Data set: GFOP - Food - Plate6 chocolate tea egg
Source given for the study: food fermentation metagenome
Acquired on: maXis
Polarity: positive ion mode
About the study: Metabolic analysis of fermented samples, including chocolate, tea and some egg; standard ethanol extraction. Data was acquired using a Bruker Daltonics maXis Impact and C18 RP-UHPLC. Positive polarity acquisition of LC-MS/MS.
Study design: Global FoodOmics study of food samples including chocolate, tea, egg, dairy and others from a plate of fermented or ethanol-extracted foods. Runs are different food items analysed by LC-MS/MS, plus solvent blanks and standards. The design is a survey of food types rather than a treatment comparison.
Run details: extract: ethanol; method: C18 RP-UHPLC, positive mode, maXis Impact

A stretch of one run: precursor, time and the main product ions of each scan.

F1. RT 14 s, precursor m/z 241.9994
m/z=144.9830, relInt=398
m/z=154.9686, relInt=196
m/z=162.9935, relInt=895
m/z=163.9973, relInt=199
m/z=172.9795, relInt=230
m/z=190.9890, relInt=859
m/z=192.9854, relInt=217
m/z=200.9725, relInt=211
m/z=218.9830, relInt=999
m/z=220.9832, relInt=260

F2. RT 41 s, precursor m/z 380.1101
m/z=138.0657, relInt=160
m/z=181.0725, relInt=999
m/z=182.0748, relInt=134
m/z=203.0536, relInt=863
m/z=204.0585, relInt=74
m/z=221.0634, relInt=111
m/z=237.0301, relInt=128
m/z=255.0401, relInt=290
m/z=273.0509, relInt=640
m/z=274.0504, relInt=72

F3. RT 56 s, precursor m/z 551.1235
m/z=135.0445, relInt=56
m/z=145.0283, relInt=74
m/z=163.0388, relInt=999
m/z=164.0425, relInt=117
m/z=195.0878, relInt=364
m/z=196.0915, relInt=48
m/z=393.0488, relInt=53
m/z=411.0596, relInt=98
m/z=429.0710, relInt=154
m/z=430.0709, relInt=36

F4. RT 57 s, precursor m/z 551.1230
m/z=135.0447, relInt=77
m/z=145.0285, relInt=111
m/z=163.0388, relInt=999
m/z=164.0427, relInt=116
m/z=195.0881, relInt=440
m/z=196.0890, relInt=52
m/z=273.0269, relInt=32
m/z=393.0488, relInt=62
m/z=411.0606, relInt=102
m/z=429.0709, relInt=127

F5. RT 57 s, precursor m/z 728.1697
m/z=163.0389, relInt=839
m/z=164.0423, relInt=85
m/z=185.0205, relInt=65
m/z=197.0419, relInt=26
m/z=215.0521, relInt=122
m/z=355.1020, relInt=88
m/z=359.0728, relInt=48
m/z=377.0847, relInt=999
m/z=378.0877, relInt=120

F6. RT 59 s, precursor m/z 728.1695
m/z=163.0387, relInt=805
m/z=164.0423, relInt=92
m/z=185.0210, relInt=48
m/z=197.0438, relInt=25
m/z=215.0525, relInt=118
m/z=355.1032, relInt=90
m/z=359.0707, relInt=55
m/z=377.0840, relInt=999
m/z=378.0868, relInt=127
m/z=429.0712, relInt=23

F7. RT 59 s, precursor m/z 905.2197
m/z=163.0394, relInt=999
m/z=164.0426, relInt=153
m/z=551.1221, relInt=76
m/z=555.0894, relInt=37
m/z=585.1080, relInt=40
m/z=747.1445, relInt=420
m/z=748.0939, relInt=37
m/z=748.1494, relInt=155
m/z=749.1497, relInt=30
m/z=765.1577, relInt=48

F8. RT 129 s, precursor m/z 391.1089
m/z=138.0662, relInt=148
m/z=142.9996, relInt=28
m/z=161.0105, relInt=25
m/z=163.0387, relInt=151
m/z=195.0872, relInt=999
m/z=196.0905, relInt=103
m/z=255.0183, relInt=34
m/z=269.0560, relInt=24
m/z=273.0263, relInt=42
m/z=287.0640, relInt=44

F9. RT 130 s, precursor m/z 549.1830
m/z=138.0663, relInt=27
m/z=163.0389, relInt=260
m/z=164.0421, relInt=27
m/z=195.0874, relInt=999
m/z=196.0902, relInt=107

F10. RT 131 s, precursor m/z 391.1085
m/z=135.0439, relInt=44
m/z=138.0661, relInt=154
m/z=143.0024, relInt=29
m/z=163.0389, relInt=161
m/z=195.0873, relInt=999
m/z=196.0888, relInt=85
m/z=249.0296, relInt=25
m/z=273.0273, relInt=57
m/z=287.0676, relInt=42
m/z=389.1758, relInt=48

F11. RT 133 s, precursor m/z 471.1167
m/z=135.0456, relInt=138
m/z=163.0385, relInt=999
m/z=164.0448, relInt=132
m/z=195.0873, relInt=109
m/z=249.0283, relInt=83
m/z=273.0271, relInt=163
m/z=315.0599, relInt=95
m/z=411.0624, relInt=99
m/z=429.0704, relInt=241
m/z=469.1314, relInt=202

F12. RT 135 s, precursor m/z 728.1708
m/z=163.0387, relInt=231
m/z=355.1044, relInt=37
m/z=374.0771, relInt=28
m/z=377.0844, relInt=999
m/z=378.0880, relInt=143

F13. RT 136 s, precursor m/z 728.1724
m/z=163.0388, relInt=305
m/z=164.0427, relInt=30
m/z=215.0513, relInt=27
m/z=355.1030, relInt=40
m/z=359.0745, relInt=32
m/z=377.0844, relInt=999
m/z=378.0873, relInt=137

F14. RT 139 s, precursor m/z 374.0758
m/z=117.0330, relInt=79
m/z=135.0440, relInt=281
m/z=145.0276, relInt=155
m/z=161.0132, relInt=48
m/z=163.0388, relInt=999
m/z=164.0422, relInt=128
m/z=185.0147, relInt=55
m/z=237.0077, relInt=99
m/z=255.0168, relInt=145
m/z=273.0267, relInt=220

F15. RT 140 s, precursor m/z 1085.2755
m/z=163.0390, relInt=151
m/z=164.0423, relInt=26
m/z=374.0767, relInt=21
m/z=377.0847, relInt=999
m/z=378.0875, relInt=174
m/z=379.0915, relInt=38
m/z=551.1222, relInt=21
m/z=747.1445, relInt=57

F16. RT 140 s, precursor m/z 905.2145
m/z=163.0387, relInt=999
m/z=164.0428, relInt=86
m/z=374.0776, relInt=156
m/z=375.0812, relInt=35
m/z=429.0685, relInt=49
m/z=551.6236, relInt=54
m/z=585.1120, relInt=98
m/z=747.1453, relInt=352
m/z=748.1490, relInt=142
m/z=749.1459, relInt=35

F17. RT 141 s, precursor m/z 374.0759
m/z=117.0326, relInt=58
m/z=135.0429, relInt=254
m/z=143.0026, relInt=58
m/z=145.0289, relInt=151
m/z=161.0126, relInt=56
m/z=163.0386, relInt=999
m/z=164.0431, relInt=144
m/z=237.0060, relInt=65
m/z=255.0175, relInt=156
m/z=273.0285, relInt=204

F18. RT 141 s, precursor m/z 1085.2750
m/z=163.0388, relInt=168
m/z=164.0424, relInt=23
m/z=355.1028, relInt=21
m/z=374.0773, relInt=27
m/z=377.0844, relInt=999
m/z=378.0879, relInt=177
m/z=379.0904, relInt=32
m/z=551.1259, relInt=25
m/z=747.1454, relInt=49
m/z=748.1550, relInt=20

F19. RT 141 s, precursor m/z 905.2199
m/z=163.0390, relInt=999
m/z=164.0410, relInt=135
m/z=374.0752, relInt=201
m/z=429.0684, relInt=46
m/z=551.1301, relInt=41
m/z=585.1133, relInt=112
m/z=586.1183, relInt=33
m/z=747.1458, relInt=369
m/z=748.1480, relInt=129
m/z=749.1473, relInt=41

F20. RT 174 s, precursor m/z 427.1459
m/z=207.0879, relInt=784
m/z=208.0907, relInt=58
m/z=209.0974, relInt=26
m/z=235.0844, relInt=37
m/z=253.0938, relInt=999
m/z=254.0953, relInt=118
m/z=381.1427, relInt=39
m/z=409.1305, relInt=32
m/z=427.1408, relInt=85

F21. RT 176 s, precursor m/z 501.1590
m/z=163.0397, relInt=376
m/z=164.0422, relInt=61
m/z=347.0946, relInt=250
m/z=499.1427, relInt=559
m/z=501.1592, relInt=999

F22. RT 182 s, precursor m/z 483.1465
m/z=163.0385, relInt=238
m/z=175.0387, relInt=66
m/z=321.0978, relInt=44
m/z=483.1466, relInt=999

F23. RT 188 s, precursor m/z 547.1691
m/z=196.0716, relInt=75
m/z=327.1090, relInt=999
m/z=328.1100, relInt=141
m/z=332.1241, relInt=108
m/z=355.1042, relInt=533
m/z=356.1060, relInt=63
m/z=358.1048, relInt=469
m/z=359.1078, relInt=119
m/z=373.1140, relInt=133
m/z=547.1707, relInt=65

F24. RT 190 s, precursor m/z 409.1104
m/z=163.0404, relInt=272
m/z=409.1076, relInt=999

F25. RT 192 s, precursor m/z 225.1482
m/z=105.0336, relInt=208
m/z=133.0273, relInt=524
m/z=134.0306, relInt=70
m/z=135.0445, relInt=82
m/z=137.0243, relInt=270
m/z=138.0287, relInt=60
m/z=161.0237, relInt=999
m/z=163.0398, relInt=210
m/z=179.0336, relInt=355
m/z=189.0184, relInt=601

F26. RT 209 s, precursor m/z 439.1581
m/z=135.0491, relInt=46
m/z=163.0396, relInt=398
m/z=437.2368, relInt=145
m/z=439.1572, relInt=999

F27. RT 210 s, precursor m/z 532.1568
m/z=152.0331, relInt=72
m/z=163.0395, relInt=999
m/z=186.0890, relInt=61
m/z=195.0909, relInt=92
m/z=196.0699, relInt=113
m/z=332.1216, relInt=132
m/z=337.0936, relInt=134
m/z=358.1020, relInt=428
m/z=359.1059, relInt=69
m/z=532.1566, relInt=94

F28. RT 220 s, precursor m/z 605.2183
m/z=163.0399, relInt=84
m/z=167.0684, relInt=23
m/z=249.1076, relInt=21
m/z=250.1138, relInt=16
m/z=251.1193, relInt=18
m/z=445.1835, relInt=38
m/z=603.2532, relInt=16
m/z=605.2185, relInt=999

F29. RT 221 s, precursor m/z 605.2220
m/z=163.0364, relInt=148
m/z=167.0687, relInt=331
m/z=189.0517, relInt=230
m/z=193.0877, relInt=105
m/z=355.1504, relInt=80
m/z=405.1856, relInt=76
m/z=444.1752, relInt=174
m/z=445.1831, relInt=999
m/z=446.1862, relInt=196
m/z=605.2188, relInt=412

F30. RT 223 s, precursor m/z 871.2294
m/z=163.0390, relInt=999
m/z=164.0417, relInt=100
m/z=273.0624, relInt=90
m/z=283.0609, relInt=80
m/z=297.0762, relInt=60
m/z=319.0838, relInt=61
m/z=325.0713, relInt=102
m/z=337.0933, relInt=148
m/z=517.1312, relInt=66
m/z=609.1493, relInt=72

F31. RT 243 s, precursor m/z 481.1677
m/z=163.0397, relInt=71
m/z=302.0385, relInt=46
m/z=317.0649, relInt=999
m/z=318.0687, relInt=173
m/z=319.0698, relInt=28
m/z=440.1285, relInt=23
m/z=481.1676, relInt=547

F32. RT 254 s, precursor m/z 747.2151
m/z=163.0391, relInt=219
m/z=163.0781, relInt=27
m/z=167.0708, relInt=52
m/z=193.0858, relInt=31
m/z=329.0675, relInt=61
m/z=355.1519, relInt=25
m/z=405.1921, relInt=30
m/z=439.1029, relInt=999
m/z=440.1055, relInt=285
m/z=441.1192, relInt=31

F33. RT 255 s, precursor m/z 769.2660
m/z=163.0376, relInt=145
m/z=167.0701, relInt=51
m/z=177.0554, relInt=60
m/z=207.0621, relInt=42
m/z=444.1751, relInt=47
m/z=445.1832, relInt=113
m/z=767.2557, relInt=192
m/z=769.2683, relInt=999

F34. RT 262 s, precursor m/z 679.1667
m/z=163.0390, relInt=999
m/z=164.0407, relInt=72
m/z=265.0465, relInt=78
m/z=283.0611, relInt=134
m/z=284.0638, relInt=69
m/z=325.0670, relInt=51
m/z=333.0645, relInt=151
m/z=676.1774, relInt=47
m/z=677.2398, relInt=96

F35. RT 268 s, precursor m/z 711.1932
m/z=137.0222, relInt=89
m/z=163.0389, relInt=358
m/z=177.0533, relInt=83
m/z=215.0342, relInt=219
m/z=216.0297, relInt=38
m/z=283.0596, relInt=196
m/z=285.0693, relInt=38
m/z=325.0715, relInt=999
m/z=326.0739, relInt=223
m/z=355.1148, relInt=37

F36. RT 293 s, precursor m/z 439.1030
m/z=161.0539, relInt=49
m/z=329.0659, relInt=999
m/z=330.0707, relInt=204
m/z=437.2154, relInt=46
m/z=439.1027, relInt=377

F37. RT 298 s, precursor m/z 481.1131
m/z=153.0579, relInt=80
m/z=163.0374, relInt=125
m/z=287.0540, relInt=999
m/z=288.0608, relInt=146
m/z=313.0324, relInt=72
m/z=407.0782, relInt=177
m/z=408.0766, relInt=107
m/z=449.0900, relInt=259
m/z=450.0881, relInt=148
m/z=481.1096, relInt=89

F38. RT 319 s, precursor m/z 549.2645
m/z=129.0545, relInt=78
m/z=191.1786, relInt=136
m/z=219.0175, relInt=151
m/z=237.0277, relInt=101
m/z=261.0277, relInt=250
m/z=279.0391, relInt=999
m/z=280.0386, relInt=125
m/z=321.0493, relInt=457
m/z=393.3520, relInt=103
m/z=549.2632, relInt=71

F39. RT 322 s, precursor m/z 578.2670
m/z=145.0504, relInt=312
m/z=206.0444, relInt=280
m/z=273.0276, relInt=249
m/z=278.0654, relInt=277
m/z=279.0381, relInt=474
m/z=321.0495, relInt=317
m/z=359.0920, relInt=999
m/z=363.0569, relInt=214
m/z=393.0704, relInt=327
m/z=423.0806, relInt=201

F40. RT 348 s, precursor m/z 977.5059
m/z=127.0398, relInt=41
m/z=175.0618, relInt=200
m/z=176.0675, relInt=53
m/z=440.3695, relInt=64
m/z=977.5062, relInt=999

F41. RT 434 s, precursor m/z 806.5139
m/z=184.0735, relInt=29
m/z=411.7446, relInt=14
m/z=606.5594, relInt=8
m/z=627.5293, relInt=15
m/z=751.5261, relInt=24
m/z=803.4612, relInt=14
m/z=804.4512, relInt=8
m/z=806.5131, relInt=999

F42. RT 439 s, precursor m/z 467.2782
m/z=145.1016, relInt=54
m/z=151.0753, relInt=999
m/z=152.0780, relInt=194
m/z=159.1181, relInt=50
m/z=171.1154, relInt=52
m/z=187.1489, relInt=55
m/z=199.1502, relInt=50
m/z=387.3103, relInt=50
m/z=405.3136, relInt=132
m/z=423.3303, relInt=60

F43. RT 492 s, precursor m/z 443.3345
m/z=441.3565, relInt=103
m/z=443.3333, relInt=999

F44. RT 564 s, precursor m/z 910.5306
m/z=104.1071, relInt=37
m/z=283.0211, relInt=120
m/z=303.9878, relInt=58
m/z=305.9803, relInt=999
m/z=306.9829, relInt=148
m/z=307.9807, relInt=47
m/z=506.3631, relInt=39
m/z=605.5472, relInt=69
m/z=908.5325, relInt=38
m/z=910.5266, relInt=460

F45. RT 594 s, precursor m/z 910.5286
m/z=283.0215, relInt=79
m/z=283.9960, relInt=31
m/z=303.9849, relInt=78
m/z=305.9803, relInt=999
m/z=306.9819, relInt=209
m/z=307.9796, relInt=49
m/z=605.5472, relInt=47
m/z=606.5540, relInt=43
m/z=908.5242, relInt=35
m/z=910.5220, relInt=503

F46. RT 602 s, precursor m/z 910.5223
m/z=283.0198, relInt=92
m/z=284.0002, relInt=33
m/z=303.9861, relInt=42
m/z=305.9802, relInt=999
m/z=306.9830, relInt=228
m/z=307.9862, relInt=30
m/z=605.5533, relInt=36
m/z=631.5635, relInt=41
m/z=908.5335, relInt=46
m/z=910.5241, relInt=488

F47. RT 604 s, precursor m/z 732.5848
m/z=85.1023, relInt=62
m/z=184.0515, relInt=101
m/z=184.0755, relInt=372
m/z=308.2950, relInt=70
m/z=339.2914, relInt=86
m/z=589.5573, relInt=90
m/z=591.4622, relInt=62
m/z=591.5714, relInt=999
m/z=592.5779, relInt=519
m/z=593.5750, relInt=109

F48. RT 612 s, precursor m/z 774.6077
m/z=184.0734, relInt=741
m/z=185.0785, relInt=42
m/z=264.2712, relInt=59
m/z=293.2818, relInt=42
m/z=367.3149, relInt=32
m/z=630.6155, relInt=31
m/z=631.6137, relInt=30
m/z=633.5829, relInt=999
m/z=634.5841, relInt=427
m/z=635.5912, relInt=104

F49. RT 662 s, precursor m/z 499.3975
m/z=499.3989, relInt=999

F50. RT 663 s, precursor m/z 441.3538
m/z=91.0621, relInt=48
m/z=441.3559, relInt=999

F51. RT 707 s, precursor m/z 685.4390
m/z=683.4434, relInt=38
m/z=685.4354, relInt=999

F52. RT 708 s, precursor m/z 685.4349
m/z=683.4349, relInt=7
m/z=685.4360, relInt=999

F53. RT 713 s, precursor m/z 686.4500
m/z=670.7880, relInt=67
m/z=686.4484, relInt=999

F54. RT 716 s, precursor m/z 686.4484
m/z=475.2940, relInt=55
m/z=481.3076, relInt=64
m/z=670.7854, relInt=71
m/z=686.4511, relInt=999

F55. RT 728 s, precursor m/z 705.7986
m/z=394.2398, relInt=64
m/z=452.7874, relInt=74
m/z=705.8027, relInt=999

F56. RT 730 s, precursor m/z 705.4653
m/z=475.2969, relInt=70
m/z=690.4618, relInt=106
m/z=690.7964, relInt=55
m/z=705.4644, relInt=999

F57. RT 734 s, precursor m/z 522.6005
m/z=521.2949, relInt=43
m/z=522.5353, relInt=61
m/z=522.5981, relInt=999

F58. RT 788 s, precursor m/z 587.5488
m/z=226.9505, relInt=33
m/z=587.5487, relInt=999
